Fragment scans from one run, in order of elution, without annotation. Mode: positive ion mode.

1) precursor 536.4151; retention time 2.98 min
{"peaks": [[239.1487, 1.000], [501.3806, 0.108], [281.0520, 0.106], [197.0338, 0.088], [503.1029, 0.081], [290.2367, 0.049], [181.1072, 0.045], [254.9774, 0.041], [319.6894, 0.041], [279.2800, 0.040]]}

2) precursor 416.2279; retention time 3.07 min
{"peaks": [[216.1228, 1.000], [202.1071, 0.573], [371.1496, 0.224], [197.0331, 0.119], [109.9947, 0.106], [159.0640, 0.062], [145.0529, 0.046], [148.8421, 0.045], [387.7352, 0.045], [315.9152, 0.043]]}

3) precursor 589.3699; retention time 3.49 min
{"peaks": [[407.1670, 1.000], [197.0397, 0.137], [301.1038, 0.114], [257.0756, 0.092], [168.8112, 0.062], [345.1289, 0.061], [391.6958, 0.054]]}

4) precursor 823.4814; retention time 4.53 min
{"peaks": [[412.2461, 1.000], [394.2355, 0.348], [413.2487, 0.120], [515.3450, 0.110], [426.2613, 0.051], [395.2381, 0.033]]}

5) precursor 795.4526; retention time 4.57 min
{"peaks": [[412.2457, 1.000], [384.2141, 0.654], [394.2355, 0.279], [366.2039, 0.220], [487.3149, 0.129], [515.3450, 0.101], [426.2607, 0.050], [398.2276, 0.034], [736.3762, 0.033]]}

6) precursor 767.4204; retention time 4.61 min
{"peaks": [[384.2140, 1.000], [366.2035, 0.327], [487.3139, 0.126], [398.2297, 0.052]]}

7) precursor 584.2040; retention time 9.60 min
{"peaks": [[325.0992, 1.000], [454.1435, 0.366], [197.0400, 0.151], [503.1692, 0.077], [437.1531, 0.075], [436.1352, 0.072], [524.4576, 0.070], [361.1569, 0.063], [305.1083, 0.060], [173.1055, 0.059]]}

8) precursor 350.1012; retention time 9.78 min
{"peaks": [[203.0485, 1.000], [221.0591, 0.175], [197.0399, 0.156], [110.0015, 0.143], [292.9212, 0.058], [275.3324, 0.055], [97.8958, 0.055], [126.0806, 0.052], [133.9018, 0.049], [279.7595, 0.047]]}

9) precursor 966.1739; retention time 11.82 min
{"peaks": [[664.1168, 1.000], [542.0670, 0.592], [524.0573, 0.547], [844.1285, 0.151], [428.0378, 0.122], [936.9329, 0.045], [749.9069, 0.037], [541.0515, 0.036], [520.3134, 0.036], [771.6788, 0.034]]}

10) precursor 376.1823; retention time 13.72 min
{"peaks": [[175.1185, 1.000], [110.0041, 0.159], [197.0380, 0.140], [156.0647, 0.083], [231.9358, 0.057], [275.7672, 0.057], [210.9618, 0.052], [311.1998, 0.050], [224.9710, 0.048]]}

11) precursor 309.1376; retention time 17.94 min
{"peaks": [[188.0739, 1.000], [110.0057, 0.127], [197.0335, 0.101], [170.0610, 0.060], [306.8612, 0.041], [228.1089, 0.041], [143.1626, 0.041], [146.8335, 0.040], [81.9339, 0.040], [171.2039, 0.040]]}

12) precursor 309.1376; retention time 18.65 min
{"peaks": [[188.0739, 1.000], [197.0375, 0.132], [170.0641, 0.111], [110.0054, 0.109], [144.1495, 0.047], [117.8754, 0.046], [91.8682, 0.046], [146.0190, 0.044], [229.0269, 0.044], [255.9271, 0.043]]}

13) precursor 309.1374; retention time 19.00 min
{"peaks": [[188.0741, 1.000], [197.0336, 0.194], [110.0053, 0.142], [170.0617, 0.118], [283.1276, 0.077], [261.0203, 0.066], [204.1935, 0.062], [207.0023, 0.062], [78.9097, 0.058]]}

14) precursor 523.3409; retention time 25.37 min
{"peaks": [[349.2300, 1.000], [175.1190, 0.308], [197.0382, 0.198], [181.9991, 0.072], [519.9058, 0.071], [516.3847, 0.067], [187.9719, 0.067], [221.2237, 0.064], [343.0565, 0.063], [150.9653, 0.061]]}

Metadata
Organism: Schizosaccharomyces pombe
Mass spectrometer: LTQ Orbitrap Classic (Thermo Scientific)
Sample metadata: material: cell extract
Data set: MetaboLights MTBLS316 - GNPS Specific biomarkers for stochastic division patterns and starvation-induced quiescence under limited glucose levels in fission yeast
Keywords: Schizosaccharomyces pombe
